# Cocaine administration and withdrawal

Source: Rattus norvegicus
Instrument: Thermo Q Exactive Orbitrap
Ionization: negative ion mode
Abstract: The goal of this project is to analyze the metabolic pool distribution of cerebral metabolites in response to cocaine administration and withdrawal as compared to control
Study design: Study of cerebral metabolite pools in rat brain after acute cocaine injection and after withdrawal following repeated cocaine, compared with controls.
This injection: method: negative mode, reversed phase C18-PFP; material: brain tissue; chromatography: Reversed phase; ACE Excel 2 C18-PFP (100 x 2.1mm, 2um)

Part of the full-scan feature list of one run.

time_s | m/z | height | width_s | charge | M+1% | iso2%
367 | 763.9 | 8.1e3 | 4 | - | - | -
367 | 778.9 | 6.6e3 | 2 | - | - | -
367 | 637.6 | 6.4e3 | 4 | - | - | -
367 | 625.6 | 5.6e3 | 4 | - | - | -
367 | 254.7 | 1.6e4 | 6 | - | - | -
367 | 902.2 | 1.6e4 | 16 | - | - | -
367 | 533.6 | 1.0e4 | 4 | - | - | -
367 | 915.3 | 8.8e3 | 6 | - | - | -
367 | 630.8 | 8.6e3 | 5 | - | - | -
367 | 664.8 | 6.8e3 | 7 | - | - | -
367 | 365.3 | 6.0e3 | 9 | - | - | -
367 | 513.2 | 6.0e3 | 3 | - | - | -
367 | 656.9 | 5.6e3 | 4 | - | - | -
368 | 817.2 | 2.3e4 | 12 | - | - | -
368 | 802.3 | 2.2e4 | 11 | - | - | -
368 | 791.5 | 1.8e4 | 2 | - | - | -
368 | 906.9 | 1.7e4 | 5 | - | - | -
368 | 898.9 | 1.0e4 | 7 | - | - | -
368 | 441.2 | 9.4e3 | 3 | - | - | -
368 | 353.4 | 8.8e3 | 3 | - | - | -
368 | 735.7 | 6.4e3 | 8 | - | - | -
368 | 798.0 | 6.1e3 | 8 | - | - | -
368 | 894.1 | 3.6e4 | 13 | - | - | -
368 | 830.1 | 2.5e4 | 2 | - | - | -
368 | 415.0 | 1.5e4 | 13 | - | - | -
368 | 776.6 | 1.2e4 | 7 | - | - | -
368 | 976.5 | 8.2e3 | 7 | - | - | -
368 | 804.1 | 7.8e3 | 5 | - | - | -
368 | 798.5 | 6.7e3 | 8 | - | - | -
368 | 748.6 | 6.5e3 | 4 | - | - | -
368 | 416.5 | 6.5e3 | 3 | - | - | -
368 | 638.1 | 5.8e3 | 8 | - | - | -
369 | 908.2 | 2.2e4 | 8 | 1 | 57 | -
369 | 865.6 | 2.0e4 | 5 | - | - | -
369 | 825.1 | 1.8e4 | 10 | - | - | -
369 | 654.5 | 1.2e4 | 9 | - | - | -
369 | 940.1 | 1.1e4 | 7 | - | - | -
369 | 931.1 | 1.1e4 | 5 | - | - | -
369 | 999.6 | 1.1e4 | 5 | - | - | -
369 | 914.0 | 1.1e4 | 8 | - | - | -
369 | 987.9 | 9.3e3 | 4 | - | - | -
369 | 975.0 | 8.3e3 | 10 | - | - | -
369 | 714.5 | 7.0e3 | 2 | - | - | -
369 | 373.5 | 6.3e3 | 5 | - | - | -
369 | 618.3 | 6.2e3 | 5 | - | - | -
369 | 754.0 | 6.2e3 | 5 | - | - | -
369 | 816.3 | 4.0e4 | 4 | - | - | -
369 | 989.9 | 2.9e4 | 5 | 1 | 36 | 14
369 | 742.6 | 2.2e4 | 9 | 1 | 43 | -
369 | 829.5 | 2.1e4 | 4 | 1 | 69 | -
369 | 988.9 | 2.1e4 | 4 | - | - | -
369 | 947.0 | 2.0e4 | 5 | - | - | -
369 | 864.5 | 1.3e4 | 3 | - | - | -
369 | 940.9 | 1.2e4 | 9 | - | - | -
369 | 711.9 | 1.2e4 | 8 | - | - | -
369 | 685.3 | 1.1e4 | 5 | - | - | -
369 | 786.5 | 1.0e4 | 4 | - | - | -
369 | 855.2 | 9.7e3 | 15 | - | - | -
369 | 822.7 | 8.8e3 | 11 | - | - | -
369 | 946.2 | 7.8e3 | 4 | - | - | -
369 | 641.4 | 7.5e3 | 4 | - | - | -
369 | 913.0 | 7.4e3 | 2 | - | - | -
369 | 371.1 | 6.7e3 | 4 | - | - | -
369 | 406.4 | 6.6e3 | 6 | - | - | -
369 | 651.4 | 6.3e3 | 9 | - | - | -
369 | 919.3 | 6.2e3 | 11 | - | - | -
369 | 476.5 | 6.0e3 | 9 | - | - | -
369 | 816.0 | 2.9e4 | 8 | - | - | -
369 | 855.7 | 2.0e4 | 6 | - | - | -
369 | 977.4 | 1.7e4 | 3 | - | - | -
369 | 726.6 | 1.5e4 | 11 | - | - | -
369 | 653.1 | 1.5e4 | 11 | - | - | -
369 | 805.6 | 1.2e4 | 5 | - | - | -
369 | 900.2 | 1.2e4 | 4 | - | - | -
369 | 956.3 | 1.0e4 | 8 | 1 | 70 | -
369 | 944.3 | 1.0e4 | 2 | 1 | 52 | -
369 | 362.5 | 8.2e3 | 4 | - | - | -
369 | 968.2 | 6.6e3 | 6 | - | - | -
369 | 734.5 | 6.5e3 | 14 | - | - | -
369 | 981.3 | 6.4e3 | 6 | - | - | -
369 | 963.1 | 6.0e3 | 7 | - | - | -
369 | 972.0 | 6.0e3 | 3 | - | - | -
370 | 978.4 | 3.8e4 | 6 | 1 | 88 | -
370 | 699.6 | 2.1e4 | 8 | - | - | -
370 | 884.4 | 1.7e4 | 6 | - | - | -
370 | 754.6 | 1.3e4 | 7 | - | - | -
370 | 948.5 | 1.1e4 | 8 | - | - | -
370 | 297.3 | 1.0e4 | 10 | - | - | -
370 | 861.8 | 9.8e3 | 3 | - | - | -
370 | 821.6 | 9.7e3 | 8 | - | - | -
370 | 812.5 | 7.8e3 | 9 | - | - | -
370 | 982.9 | 7.5e3 | 2 | - | - | -
370 | 722.5 | 7.0e3 | 4 | - | - | -
370 | 942.4 | 6.8e3 | 5 | 1 | 91 | -
370 | 763.6 | 6.8e3 | 6 | - | - | -
370 | 837.4 | 6.3e3 | 4 | - | - | -
370 | 681.4 | 2.1e4 | 20 | - | - | -
370 | 667.2 | 1.5e4 | 11 | - | - | -
370 | 668.2 | 1.1e4 | 3 | - | - | -
370 | 287.3 | 1.0e4 | 4 | - | - | -
